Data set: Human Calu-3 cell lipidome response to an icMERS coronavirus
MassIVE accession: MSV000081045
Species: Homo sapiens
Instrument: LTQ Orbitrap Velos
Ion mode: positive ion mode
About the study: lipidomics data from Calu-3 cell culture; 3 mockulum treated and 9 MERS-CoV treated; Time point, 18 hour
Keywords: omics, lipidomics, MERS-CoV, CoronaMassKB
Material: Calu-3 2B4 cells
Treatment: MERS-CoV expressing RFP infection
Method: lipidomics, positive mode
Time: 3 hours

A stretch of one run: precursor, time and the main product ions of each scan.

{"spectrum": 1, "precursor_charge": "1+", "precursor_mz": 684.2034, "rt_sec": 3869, "peak_mz": [149.045,221.084,225.043,281.051,285.010,341.018,355.070,359.028,400.984,429.088], "I": [2554,4517,2695,1814,1525,10000,6724,7363,1663,3955]}

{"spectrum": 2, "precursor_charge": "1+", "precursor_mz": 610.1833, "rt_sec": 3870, "peak_mz": [149.045,221.084,239.095,266.999,281.051,285.010,299.062,344.977,355.070,400.985], "I": [3872,6626,1923,3896,4690,7563,2971,1252,10000,3538]}

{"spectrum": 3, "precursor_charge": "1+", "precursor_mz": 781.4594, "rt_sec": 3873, "peak_mz": [420.314,421.403,639.664,640.671,656.683,657.655,683.670,722.637,737.631,738.632], "I": [1422,1243,1765,10000,6089,1969,1644,1902,4751,3499]}

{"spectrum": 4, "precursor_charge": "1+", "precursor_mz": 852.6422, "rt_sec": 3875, "peak_mz": [184.073,203.180,425.399,711.629], "I": [10000,525,3357,3315]}

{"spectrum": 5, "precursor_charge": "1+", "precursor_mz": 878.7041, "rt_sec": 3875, "peak_mz": [184.074,185.077,878.706], "I": [2371,99,10000]}

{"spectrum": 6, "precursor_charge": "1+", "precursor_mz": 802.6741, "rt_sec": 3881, "peak_mz": [183.982,184.963,661.736,662.690], "I": [10000,753,403,2698]}

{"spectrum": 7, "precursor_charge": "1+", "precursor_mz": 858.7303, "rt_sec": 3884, "peak_mz": [184.032,474.492,659.736,673.701,717.730,735.745,799.679,815.592,816.630,840.808], "I": [2169,3918,1486,1764,1797,1327,898,10000,1212,2500]}

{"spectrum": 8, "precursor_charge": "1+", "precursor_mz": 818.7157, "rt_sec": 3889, "peak_mz": [183.983,184.979,800.788], "I": [10000,1956,1356]}

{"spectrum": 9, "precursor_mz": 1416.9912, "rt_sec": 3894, "peak_mz": [548.467,820.544,844.391,852.540,870.800,1358.110,1370.965,1398.123,1399.098,1416.992], "I": [2241,1955,3970,2472,2008,2466,3014,4797,8701,10000]}

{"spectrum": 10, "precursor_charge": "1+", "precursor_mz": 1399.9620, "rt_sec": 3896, "peak_mz": [575.435,577.764,601.553,602.445,822.552,823.612,850.657,851.656,1371.471,1382.025], "I": [7554,3794,3914,3484,3735,4836,4468,6089,5684,10000]}

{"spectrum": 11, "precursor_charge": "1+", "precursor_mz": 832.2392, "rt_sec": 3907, "peak_mz": [149.045,184.074,221.085,281.051,285.010,299.062,341.018,355.070,359.029,415.037], "I": [2820,3413,4419,4453,1896,3093,2490,10000,1897,2416]}

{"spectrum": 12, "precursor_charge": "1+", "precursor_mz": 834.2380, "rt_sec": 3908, "peak_mz": [149.045,184.073,221.084,281.051,285.010,299.062,341.017,355.070,356.071,357.068], "I": [5483,3066,7012,6201,2786,4209,2827,10000,5356,6875]}

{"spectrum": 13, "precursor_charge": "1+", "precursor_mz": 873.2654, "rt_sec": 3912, "peak_mz": [183.995,185.063,599.548,687.854,688.762,812.938,813.749,814.740,854.839,855.862], "I": [5957,1956,10000,7246,1425,1801,9951,9546,4802,2273]}

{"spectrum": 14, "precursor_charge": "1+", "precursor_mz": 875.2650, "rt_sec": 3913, "peak_mz": [601.676,689.721,690.739,733.769,734.709,815.662,816.675,831.600,832.743], "I": [1334,1486,1394,1000,538,10000,5708,792,731]}

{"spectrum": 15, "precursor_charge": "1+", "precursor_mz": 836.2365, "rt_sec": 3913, "peak_mz": [149.045,221.085,223.081,281.052,283.048,301.060,355.071,356.071,357.067,358.068], "I": [5151,5435,2874,3982,3870,3064,6006,5020,10000,4170]}

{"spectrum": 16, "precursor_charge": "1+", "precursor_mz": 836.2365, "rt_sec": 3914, "peak_mz": [355.136,356.132,357.121,358.105,359.127,448.451,474.473,776.744,777.679,792.812], "I": [5679,5342,10000,4871,3630,2319,2510,2036,2666,3914]}

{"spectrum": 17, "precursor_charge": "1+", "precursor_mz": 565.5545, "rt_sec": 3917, "peak_mz": [127.016,141.005,154.997,169.077,183.109,197.054,253.233,291.281,297.251,309.275], "I": [2189,2318,2869,3071,2979,2605,5073,4717,5366,10000]}

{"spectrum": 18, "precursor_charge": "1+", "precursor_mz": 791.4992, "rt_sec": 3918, "peak_mz": [184.029,322.160,417.473,435.461,605.662,606.694,645.845,667.757,773.985,774.640], "I": [2499,1807,4453,10000,1228,6108,1008,1208,1423,1400]}

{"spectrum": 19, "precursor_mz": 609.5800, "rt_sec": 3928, "peak_mz": [268.319,269.315,286.324,339.322,340.413,355.119,590.766,591.706], "I": [3103,1224,689,599,430,4692,4438,10000]}

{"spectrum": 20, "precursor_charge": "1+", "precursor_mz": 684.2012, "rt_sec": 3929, "peak_mz": [149.045,221.084,225.043,281.051,285.010,341.018,355.070,359.029,400.984,429.089], "I": [2605,4441,2676,1599,1647,10000,6748,7104,1506,3799]}

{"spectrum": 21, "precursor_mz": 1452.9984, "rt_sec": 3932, "peak_mz": [575.714,848.597,849.627,850.501,851.617,875.630,876.602,877.620,881.011,1435.296], "I": [7368,5298,7339,6377,3525,4082,7607,10000,3867,9092]}

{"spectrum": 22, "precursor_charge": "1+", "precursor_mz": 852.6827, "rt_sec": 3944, "peak_mz": [183.945,711.669,792.658,793.650], "I": [10000,5356,3271,5425]}

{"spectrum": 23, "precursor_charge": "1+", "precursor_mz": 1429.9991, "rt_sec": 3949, "peak_mz": [575.593,577.506,601.376,602.737,721.630,853.673,879.667,1148.156,1411.256,1412.082], "I": [3623,4553,2563,3242,3035,8521,4827,2944,2732,10000]}

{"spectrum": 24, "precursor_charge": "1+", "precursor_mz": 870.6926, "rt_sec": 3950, "peak_mz": [184.014,606.633,685.721,811.675,852.978], "I": [10000,438,491,539,533]}

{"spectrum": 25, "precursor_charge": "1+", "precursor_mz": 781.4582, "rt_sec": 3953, "peak_mz": [340.068,389.446,407.433,763.597,764.492], "I": [1760,3757,10000,632,2183]}

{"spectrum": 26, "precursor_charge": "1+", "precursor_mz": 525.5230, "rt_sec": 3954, "peak_mz": [453.546,507.602], "I": [1528,10000]}

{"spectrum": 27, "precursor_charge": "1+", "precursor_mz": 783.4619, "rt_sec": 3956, "peak_mz": [389.445,390.406,391.463,407.403,408.439,409.428,723.531,724.591,765.755,766.471], "I": [3323,2964,2356,10000,7920,6885,4546,2476,2896,4751]}

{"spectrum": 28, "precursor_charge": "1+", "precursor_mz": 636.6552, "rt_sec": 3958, "peak_mz": [266.285,267.288,268.291,284.295,285.299,368.389,369.393,370.396,618.646,636.657], "I": [7065,10000,3262,1064,1478,1295,2905,1823,9722,1085]}

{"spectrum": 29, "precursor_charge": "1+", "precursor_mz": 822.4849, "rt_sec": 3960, "peak_mz": [184.013,639.626,681.764,724.753,763.740,779.697,804.944], "I": [10000,618,413,580,9258,954,625]}

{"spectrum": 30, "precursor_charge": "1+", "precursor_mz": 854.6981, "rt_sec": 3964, "peak_mz": [183.985,712.723,713.728,794.799,795.687,810.670,811.814], "I": [10000,510,1613,468,601,1188,1133]}

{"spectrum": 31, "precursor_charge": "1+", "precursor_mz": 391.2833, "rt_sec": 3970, "peak_mz": [71.024,113.069,148.959,167.015,261.219,279.159], "I": [1339,3091,10000,1672,1399,9478]}

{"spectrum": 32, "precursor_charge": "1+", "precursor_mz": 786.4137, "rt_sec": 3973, "peak_mz": [184.073,339.289,395.352], "I": [10000,1075,2095]}

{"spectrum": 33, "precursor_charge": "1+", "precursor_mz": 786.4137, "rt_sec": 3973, "peak_mz": [184.023,339.374,364.277,392.344,395.393,420.342,448.391,474.430,645.785,768.759], "I": [4712,1008,1052,10000,3020,1638,6465,1392,671,2505]}

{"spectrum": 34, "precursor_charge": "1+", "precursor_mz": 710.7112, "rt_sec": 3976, "peak_mz": [411.383,439.436,465.451,493.533,521.624,549.583,652.755,692.655,693.613,710.714], "I": [4265,2510,2006,2847,3254,2385,2847,2974,10000,8047]}

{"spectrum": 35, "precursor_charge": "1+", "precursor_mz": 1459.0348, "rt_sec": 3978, "peak_mz": [849.681,854.398,857.516,858.637,865.545,884.624,885.687,897.551,1146.455,1440.549], "I": [4099,3027,4170,9219,4453,3164,3940,3269,4058,10000]}

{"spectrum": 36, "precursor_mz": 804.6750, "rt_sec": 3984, "peak_mz": [184.001,185.008,186.025,605.669,663.775,786.785], "I": [10000,2092,549,2712,1792,496]}

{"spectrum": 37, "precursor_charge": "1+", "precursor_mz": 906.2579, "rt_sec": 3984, "peak_mz": [149.045,184.073,221.084,225.043,281.051,299.062,341.018,355.070,359.029,429.089], "I": [4355,8354,7168,3411,4978,3474,7925,10000,5781,3181]}

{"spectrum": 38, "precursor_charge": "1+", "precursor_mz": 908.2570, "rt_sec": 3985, "peak_mz": [149.045,221.084,225.043,281.051,299.062,341.018,355.070,356.070,357.067,359.029], "I": [6558,9268,4854,5635,3625,8364,10000,4426,4490,5898]}

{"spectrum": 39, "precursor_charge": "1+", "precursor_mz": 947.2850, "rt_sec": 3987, "peak_mz": [665.654,667.048,865.773,886.066,886.863,888.855,904.124,910.902,928.958,929.941], "I": [2380,2615,2389,4300,2880,2740,3864,3431,10000,9171]}

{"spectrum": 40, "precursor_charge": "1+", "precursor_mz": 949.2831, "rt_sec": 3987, "peak_mz": [667.579,766.715,838.427,854.813,863.857,864.801,866.865,930.939,931.794,932.823], "I": [1936,3574,2344,1804,2246,2508,4883,2942,10000,3237]}

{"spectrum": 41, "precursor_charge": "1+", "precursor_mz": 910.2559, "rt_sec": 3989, "peak_mz": [149.045,221.084,225.043,281.051,341.017,343.015,355.070,356.071,357.068,361.026], "I": [8833,9399,5967,5767,6196,8350,7397,5776,10000,5850]}

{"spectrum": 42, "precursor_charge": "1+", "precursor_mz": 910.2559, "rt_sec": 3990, "peak_mz": [343.043,355.079,356.091,357.099,358.087,429.123,430.109,431.102,432.091,433.130], "I": [1923,3232,3098,5098,1912,3889,4517,10000,4480,3474]}

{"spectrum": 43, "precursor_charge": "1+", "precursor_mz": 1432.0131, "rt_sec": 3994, "peak_mz": [576.662,605.540,798.524,824.580,849.604,852.498,857.576,881.536,1371.578,1413.803], "I": [8364,5638,7258,6024,6506,6850,10000,5402,5580,5590]}

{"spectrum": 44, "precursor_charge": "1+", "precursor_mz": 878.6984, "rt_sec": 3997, "peak_mz": [183.980,592.585,604.612,737.791,818.655,819.760], "I": [10000,504,3140,497,2734,2457]}

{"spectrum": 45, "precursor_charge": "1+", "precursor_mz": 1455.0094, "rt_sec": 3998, "peak_mz": [603.695,850.697,851.531,852.578,853.626,877.563,878.556,879.615,880.589,881.648], "I": [3650,4771,9194,9980,4473,4402,8843,10000,8447,4885]}

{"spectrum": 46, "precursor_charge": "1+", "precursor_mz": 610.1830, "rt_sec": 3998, "peak_mz": [149.045,221.084,239.095,266.999,281.051,285.010,299.062,355.070,400.985,415.037], "I": [2207,4023,1216,1931,2759,3706,1859,10000,2152,1025]}

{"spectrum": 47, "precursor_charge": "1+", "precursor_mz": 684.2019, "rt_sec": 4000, "peak_mz": [149.045,221.084,225.043,266.999,281.051,285.010,341.018,355.070,359.029,400.984], "I": [4521,5181,3618,1705,2362,3455,10000,3376,7432,1906]}

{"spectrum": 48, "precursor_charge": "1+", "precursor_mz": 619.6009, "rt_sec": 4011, "peak_mz": [135.036,149.025,233.228,261.264,297.302,345.381,363.421,373.428,391.438,601.680], "I": [594,490,506,475,688,4839,10000,707,1562,874]}

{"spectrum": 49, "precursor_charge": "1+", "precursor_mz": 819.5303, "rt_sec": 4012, "peak_mz": [183.954,185.028,321.983,445.476,463.515,634.657,678.801,800.793,801.855,802.673], "I": [7974,1533,1665,4910,10000,2717,949,685,2529,1569]}

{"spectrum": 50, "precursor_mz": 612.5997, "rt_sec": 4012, "peak_mz": [149.045,221.084,223.080,281.051,355.070,356.071,357.068,358.068,402.983,417.035], "I": [1296,2372,1212,1373,5664,4111,10000,1149,1024,1267]}

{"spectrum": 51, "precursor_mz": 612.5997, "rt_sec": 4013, "peak_mz": [283.073,355.069,356.054,357.049,358.029,373.083,579.090,594.557,595.349], "I": [464,5215,4893,10000,1865,605,698,2693,1143]}

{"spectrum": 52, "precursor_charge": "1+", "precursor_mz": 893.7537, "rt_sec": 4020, "peak_mz": [146.982,184.073,185.077,524.578], "I": [1263,10000,1105,625]}

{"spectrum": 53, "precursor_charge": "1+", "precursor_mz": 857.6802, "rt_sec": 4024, "peak_mz": [184.073,185.077,281.172,575.428,577.518,579.463,599.501,601.444,745.559,857.683], "I": [1224,187,2247,1299,411,104,435,1616,140,10000]}

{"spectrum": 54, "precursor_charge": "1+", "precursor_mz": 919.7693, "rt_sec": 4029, "peak_mz": [549.706,639.391,648.803,736.884,832.832,837.905,859.885,860.759,900.966,901.909], "I": [2044,2649,2301,2044,2079,3132,9373,10000,2852,6274]}

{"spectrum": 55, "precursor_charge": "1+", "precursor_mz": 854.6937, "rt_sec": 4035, "peak_mz": [184.023,578.627,579.693,713.863,794.872,795.770,837.765], "I": [10000,878,1207,491,508,1241,552]}

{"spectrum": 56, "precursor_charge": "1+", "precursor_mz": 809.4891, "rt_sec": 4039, "peak_mz": [339.991,417.446,435.421,749.636,792.305], "I": [1520,5273,10000,410,1995]}

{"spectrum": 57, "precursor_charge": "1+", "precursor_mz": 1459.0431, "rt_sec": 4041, "peak_mz": [578.633,605.665,854.516,857.579,878.769,879.609,880.677,881.490,882.686,1440.854], "I": [3457,5068,6494,3657,3831,4988,10000,6104,6655,7549]}

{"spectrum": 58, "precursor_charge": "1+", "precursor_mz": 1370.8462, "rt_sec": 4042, "peak_mz": [339.215,547.542,763.708,1078.787,1104.068,1194.975,1234.310,1342.114,1353.902,1354.699], "I": [2761,2169,1766,2854,2424,1768,1769,1954,10000,2180]}

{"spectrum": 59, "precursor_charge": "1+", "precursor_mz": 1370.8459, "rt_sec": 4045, "peak_mz": [764.832,814.957,849.728,881.721,1171.642,1208.351,1224.480,1310.226,1352.123,1353.350], "I": [3220,2258,2849,2842,2483,2788,2427,2676,3223,10000]}

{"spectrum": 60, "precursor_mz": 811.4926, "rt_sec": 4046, "peak_mz": [340.050,341.185,342.040,418.502,419.492,435.512,437.510,751.705,752.703,794.525], "I": [2002,1738,1716,2157,5342,10000,8325,2074,1343,4958]}

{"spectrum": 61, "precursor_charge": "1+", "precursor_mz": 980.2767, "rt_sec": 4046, "peak_mz": [149.045,221.084,225.043,239.095,281.051,299.062,341.018,355.070,359.029,415.037], "I": [7271,8857,4841,3188,10000,7124,9370,9175,6475,4995]}

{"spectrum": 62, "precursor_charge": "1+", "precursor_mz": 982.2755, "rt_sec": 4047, "peak_mz": [149.045,221.084,225.043,281.051,282.051,299.062,341.018,342.018,355.070,359.029], "I": [7549,10000,5762,9458,3970,6465,8657,3381,7271,5630]}

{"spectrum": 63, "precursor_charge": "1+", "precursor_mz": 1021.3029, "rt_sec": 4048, "peak_mz": [408.461,585.580,612.743,613.788,630.793,658.723,659.703,766.593,1002.983,1003.921], "I": [4932,5012,3581,10000,3709,5623,6572,4633,9840,6157]}

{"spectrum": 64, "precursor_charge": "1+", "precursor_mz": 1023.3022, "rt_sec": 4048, "peak_mz": [535.747,822.880,960.918,964.793,979.205,979.977,988.086,995.993,1005.230,1006.298], "I": [1605,1566,3121,4288,1885,2567,3260,3048,3379,10000]}

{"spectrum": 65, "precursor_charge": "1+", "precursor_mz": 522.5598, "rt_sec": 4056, "peak_mz": [506.692], "I": [10000]}

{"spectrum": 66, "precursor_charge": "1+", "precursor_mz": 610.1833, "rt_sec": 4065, "peak_mz": [149.045,221.085,239.095,266.999,281.051,285.010,299.062,355.070,400.985,415.037], "I": [2042,4150,1204,1860,2700,3608,1802,10000,2072,954]}

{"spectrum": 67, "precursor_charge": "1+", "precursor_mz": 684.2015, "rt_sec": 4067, "peak_mz": [149.045,221.084,225.043,281.051,285.010,341.018,355.070,359.029,400.985,429.089], "I": [2690,4480,2438,1809,1626,10000,6416,7402,1578,3975]}

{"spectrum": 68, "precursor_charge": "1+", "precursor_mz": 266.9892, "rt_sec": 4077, "peak_mz": [123.083,169.116,179.204,207.179,209.230,211.175,221.187,248.202,249.194,250.228], "I": [1217,3254,1401,1998,839,1042,1159,2224,10000,1317]}

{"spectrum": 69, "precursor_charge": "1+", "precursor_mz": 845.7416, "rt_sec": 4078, "peak_mz": [183.950,185.013,660.617,704.767,786.293,827.788], "I": [10000,969,1133,1359,754,2269]}

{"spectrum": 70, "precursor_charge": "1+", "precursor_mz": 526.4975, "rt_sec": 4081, "peak_mz": [268.300,269.304,296.332,297.335,507.570,526.498], "I": [71,79,68,97,91,10000]}

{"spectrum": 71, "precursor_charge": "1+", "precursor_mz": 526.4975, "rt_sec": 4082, "peak_mz": [508.589,509.436], "I": [9049,10000]}

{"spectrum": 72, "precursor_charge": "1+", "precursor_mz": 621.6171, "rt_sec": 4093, "peak_mz": [169.047,183.090,197.135,211.110,225.126,239.202,297.252,309.336,347.370,365.362], "I": [3327,3330,3316,3341,4313,4980,5321,6676,7475,10000]}

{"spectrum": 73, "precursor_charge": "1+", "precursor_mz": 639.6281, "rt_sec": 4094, "peak_mz": [173.042,201.068,313.310,483.442,579.671,583.324,604.734,621.647,622.618], "I": [520,2924,1556,426,663,601,478,10000,1752]}

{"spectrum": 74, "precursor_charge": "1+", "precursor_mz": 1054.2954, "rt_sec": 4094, "peak_mz": [149.045,221.085,225.043,281.051,285.010,299.062,341.018,355.070,359.029,415.037], "I": [5991,8931,4814,8652,3257,5942,6479,10000,4543,3616]}

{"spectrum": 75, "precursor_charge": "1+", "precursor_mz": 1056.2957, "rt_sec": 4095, "peak_mz": [149.045,221.084,225.043,239.095,281.051,285.010,299.062,341.017,355.071,359.028], "I": [9775,10000,6768,3306,9512,5459,7676,5171,3726,3174]}

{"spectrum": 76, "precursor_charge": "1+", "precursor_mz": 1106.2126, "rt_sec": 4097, "peak_mz": [296.332,552.609,553.612,554.615], "I": [522,5586,10000,4583]}

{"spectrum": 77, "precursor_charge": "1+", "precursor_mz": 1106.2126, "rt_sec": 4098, "peak_mz": [552.774,553.643,554.594], "I": [7314,10000,2610]}

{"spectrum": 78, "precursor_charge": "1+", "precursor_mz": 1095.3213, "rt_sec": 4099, "peak_mz": [389.091,486.440,490.521,729.669,772.760,967.331,1033.163,1035.787,1077.160,1078.110], "I": [2262,3201,6692,3729,9288,2206,2858,10000,7531,9847]}

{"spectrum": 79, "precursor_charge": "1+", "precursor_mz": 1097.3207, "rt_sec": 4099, "peak_mz": [487.508,633.714,648.820,966.020,1012.262,1037.088,1037.905,1039.823,1079.221,1080.223], "I": [2127,2441,1956,1972,2323,4078,2144,1965,10000,5806]}

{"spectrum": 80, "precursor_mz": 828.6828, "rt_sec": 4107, "peak_mz": [183.966,392.292,687.695,769.630,810.779,811.578], "I": [10000,460,645,1083,830,518]}

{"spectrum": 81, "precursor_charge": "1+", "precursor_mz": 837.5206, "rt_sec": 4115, "peak_mz": [340.017,445.496,463.484,778.717,819.809,820.537], "I": [1311,6138,10000,1583,407,1166]}

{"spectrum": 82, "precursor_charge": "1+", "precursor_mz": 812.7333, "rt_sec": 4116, "peak_mz": [474.461,537.568,539.539,553.456,627.661,753.650,794.114,795.023,795.740], "I": [936,10000,909,425,1093,1373,658,1829,3210]}

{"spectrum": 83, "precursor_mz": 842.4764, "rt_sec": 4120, "peak_mz": [183.943,392.309,495.497,521.503,569.506,597.550,625.582,824.903,825.756,842.472], "I": [1509,1138,4097,7500,1848,3167,2458,997,10000,6309]}

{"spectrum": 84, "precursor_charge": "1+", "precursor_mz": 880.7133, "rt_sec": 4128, "peak_mz": [183.993,535.553,595.557,621.646,635.596,697.710,819.833,820.730,821.710,863.814], "I": [6807,9429,822,569,818,522,707,10000,8730,3357]}

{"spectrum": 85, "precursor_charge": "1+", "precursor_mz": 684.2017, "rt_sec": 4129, "peak_mz": [149.045,221.084,225.043,281.051,285.010,341.018,355.070,359.028,400.984,429.088], "I": [2664,4255,2632,1746,1796,10000,5801,6831,1653,2510]}

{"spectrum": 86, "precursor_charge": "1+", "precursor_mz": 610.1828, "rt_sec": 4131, "peak_mz": [149.045,221.084,239.095,266.999,281.051,285.010,299.062,355.070,400.985,415.037], "I": [1355,3123,925,1117,1987,1987,1262,10000,1483,995]}

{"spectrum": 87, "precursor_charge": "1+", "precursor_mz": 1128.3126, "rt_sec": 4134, "peak_mz": [149.045,221.085,225.043,281.051,285.010,299.062,341.018,355.070,356.071,359.029], "I": [7085,10000,6313,7607,3977,5566,7427,8081,4028,5601]}

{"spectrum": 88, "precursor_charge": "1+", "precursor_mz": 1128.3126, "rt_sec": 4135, "peak_mz": [149.045,221.084,225.043,239.095,281.051,285.010,299.062,341.018,355.070,359.029], "I": [6509,9844,5806,2993,8604,3857,5659,8169,10000,5806]}

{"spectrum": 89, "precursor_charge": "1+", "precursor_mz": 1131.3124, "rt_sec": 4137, "peak_mz": [149.045,221.084,225.043,281.051,299.062,341.017,355.070,356.070,357.067,359.028], "I": [8140,10000,5386,7476,5386,6025,6987,4255,3792,3975]}

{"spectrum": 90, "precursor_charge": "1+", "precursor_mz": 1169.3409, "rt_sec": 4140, "peak_mz": [329.008,505.352,543.434,560.570,853.063,859.702,1038.066,1092.088,1096.276,1152.180], "I": [2172,2588,3218,4329,2786,2178,4170,2262,2671,10000]}

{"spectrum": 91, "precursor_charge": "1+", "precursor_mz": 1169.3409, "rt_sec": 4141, "peak_mz": [560.582,571.030,577.664,828.045,885.151,1021.079,1081.201,1109.303,1151.306,1152.413], "I": [6356,2289,3854,2324,3516,2083,2587,5714,10000,5101]}

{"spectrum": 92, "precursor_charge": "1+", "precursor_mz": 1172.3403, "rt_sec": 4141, "peak_mz": [586.547,593.554,611.512,939.970,1000.065,1058.128,1111.997,1113.844,1128.197,1154.099], "I": [5009,5640,5122,5419,4767,5517,6388,5856,6905,10000]}

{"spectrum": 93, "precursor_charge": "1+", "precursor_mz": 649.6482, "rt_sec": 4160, "peak_mz": [169.124,183.141,197.111,211.206,225.233,239.209,253.261,297.310,337.354,393.484], "I": [3596,4485,3520,3922,3906,5272,3533,6578,6743,10000]}

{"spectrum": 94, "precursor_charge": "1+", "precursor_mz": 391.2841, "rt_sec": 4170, "peak_mz": [113.043,148.924,166.954,261.034,279.147,373.317], "I": [2937,9399,2321,1859,10000,853]}

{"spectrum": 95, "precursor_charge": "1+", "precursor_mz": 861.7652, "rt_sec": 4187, "peak_mz": [135.117,184.073,185.076,186.079,253.310,371.659,553.004,623.496,652.601,806.711], "I": [634,10000,1514,909,647,652,676,712,609,637]}

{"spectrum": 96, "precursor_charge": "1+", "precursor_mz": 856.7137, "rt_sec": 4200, "peak_mz": [184.024,573.587,574.598,599.657,600.610,601.697,602.641,627.651,837.902,838.863], "I": [10000,834,647,1830,1224,837,548,610,933,1497]}

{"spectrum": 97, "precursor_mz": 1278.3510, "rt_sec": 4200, "peak_mz": [281.019,340.968,355.073,356.115,357.101,429.101,430.178,431.148,503.214,504.207], "I": [2983,3196,10000,3042,2700,7925,3955,1890,3430,2308]}

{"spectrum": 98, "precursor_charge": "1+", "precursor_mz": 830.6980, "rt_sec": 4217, "peak_mz": [183.991,689.682,812.860], "I": [10000,518,489]}

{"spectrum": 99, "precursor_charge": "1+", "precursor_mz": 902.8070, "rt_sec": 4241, "peak_mz": [577.659,578.657,601.670,602.659,603.650,604.662,605.670,867.905,884.994,885.929], "I": [680,1018,3306,9648,10000,3823,3069,1168,2676,9238]}

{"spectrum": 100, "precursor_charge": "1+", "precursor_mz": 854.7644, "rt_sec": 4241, "peak_mz": [184.073,185.076,550.493,551.495,572.472,573.479,576.509,577.511,598.490,599.492], "I": [10000,1024,1067,832,951,870,1266,1631,1813,1869]}

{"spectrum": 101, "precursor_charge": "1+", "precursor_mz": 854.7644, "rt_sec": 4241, "peak_mz": [509.590,510.577,571.556,572.600,573.620,597.605,598.589,599.574,600.691,838.869], "I": [6224,8264,2052,3075,1823,4032,10000,3383,2298,4679]}

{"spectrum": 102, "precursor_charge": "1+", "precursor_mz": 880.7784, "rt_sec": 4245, "peak_mz": [536.541,597.540,598.544,599.541,600.547,601.553,623.579,624.578,625.573,626.627], "I": [2326,3963,9245,4881,5478,2299,3375,10000,4860,2378]}

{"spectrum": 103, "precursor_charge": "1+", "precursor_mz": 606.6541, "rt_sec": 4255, "peak_mz": [265.245,588.757], "I": [6701,10000]}

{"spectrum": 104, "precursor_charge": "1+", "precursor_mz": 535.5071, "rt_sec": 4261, "peak_mz": [135.122,225.194,237.214,263.279,281.199,289.276,295.274,307.312,481.522,517.461], "I": [2419,2817,2488,2446,7354,4369,2894,10000,5950,5688]}

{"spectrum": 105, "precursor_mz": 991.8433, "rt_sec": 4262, "peak_mz": [642.724,654.705,691.669,692.590,735.635,906.988,931.904,933.705,973.980,974.970], "I": [939,996,896,971,1063,1068,1461,1671,2043,10000]}

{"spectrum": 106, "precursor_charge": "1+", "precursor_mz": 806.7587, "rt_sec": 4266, "peak_mz": [184.073,185.077,267.268,268.273], "I": [10000,1658,718,512]}

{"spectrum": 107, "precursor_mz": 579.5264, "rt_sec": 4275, "peak_mz": [239.288,240.291,247.312,265.335,266.327,267.327,314.376,321.379,322.385,504.655], "I": [5784,3827,2373,10000,9651,1526,2037,1861,2467,2100]}

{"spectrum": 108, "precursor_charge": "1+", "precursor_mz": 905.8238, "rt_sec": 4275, "peak_mz": [603.681,604.661,605.641,606.624,621.687,649.607,888.092,888.935], "I": [1254,5967,10000,7095,469,559,568,2805]}

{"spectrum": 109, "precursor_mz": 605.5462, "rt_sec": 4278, "peak_mz": [247.235,248.221,265.243,266.245,267.306,321.292,322.387,339.303,340.319,530.575], "I": [2144,1602,10000,6796,1710,2290,1818,1206,1647,2307]}

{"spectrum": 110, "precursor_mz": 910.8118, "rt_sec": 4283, "peak_mz": [563.627,564.667,565.650,625.645,626.625,627.628,652.681,653.700,893.010,893.914], "I": [3215,10000,8610,3191,6477,7320,2073,3336,2179,9226]}

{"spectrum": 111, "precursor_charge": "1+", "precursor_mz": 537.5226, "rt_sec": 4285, "peak_mz": [127.111,155.135,225.214,239.136,281.302,282.184,297.288,504.226,519.490,520.241], "I": [1352,1576,2779,1775,10000,1259,2941,2129,2170,5684]}

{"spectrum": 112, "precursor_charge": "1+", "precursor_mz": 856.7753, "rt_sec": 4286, "peak_mz": [184.073,185.077], "I": [10000,1158]}

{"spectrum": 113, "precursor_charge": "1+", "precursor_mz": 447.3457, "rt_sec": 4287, "peak_mz": [85.026,99.049,141.033,149.023,289.092,307.168], "I": [2090,1866,7432,632,10000,3425]}

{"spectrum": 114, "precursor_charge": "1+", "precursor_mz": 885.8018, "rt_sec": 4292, "peak_mz": [537.626,538.625,579.620,601.632,603.651,611.633,612.642,629.677,867.944,868.912], "I": [2234,3442,865,2979,1134,875,1919,1866,2700,10000]}

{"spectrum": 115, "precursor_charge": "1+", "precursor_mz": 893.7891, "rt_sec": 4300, "peak_mz": [313.260,563.612,591.596,592.616,593.604,594.617,611.596,651.611,653.635,875.872], "I": [1299,10000,1017,1763,2150,1610,4641,2515,1543,975]}

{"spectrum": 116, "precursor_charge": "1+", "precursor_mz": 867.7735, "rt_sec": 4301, "peak_mz": [313.238,537.594,538.603,611.624,612.626,625.596,626.610,627.606,628.639,850.844], "I": [2698,10000,7124,4629,4641,1744,1658,1433,1399,997]}

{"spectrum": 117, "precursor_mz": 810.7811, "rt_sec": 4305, "peak_mz": [184.073,523.473,537.486,551.501], "I": [10000,890,1805,1423]}

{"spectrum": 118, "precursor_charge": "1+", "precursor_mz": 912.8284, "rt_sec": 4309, "peak_mz": [564.599,565.638,613.680,627.593,628.602,629.616,654.640,655.655,895.086,895.896], "I": [3810,3123,1297,2756,3057,2884,1519,2206,2453,10000]}
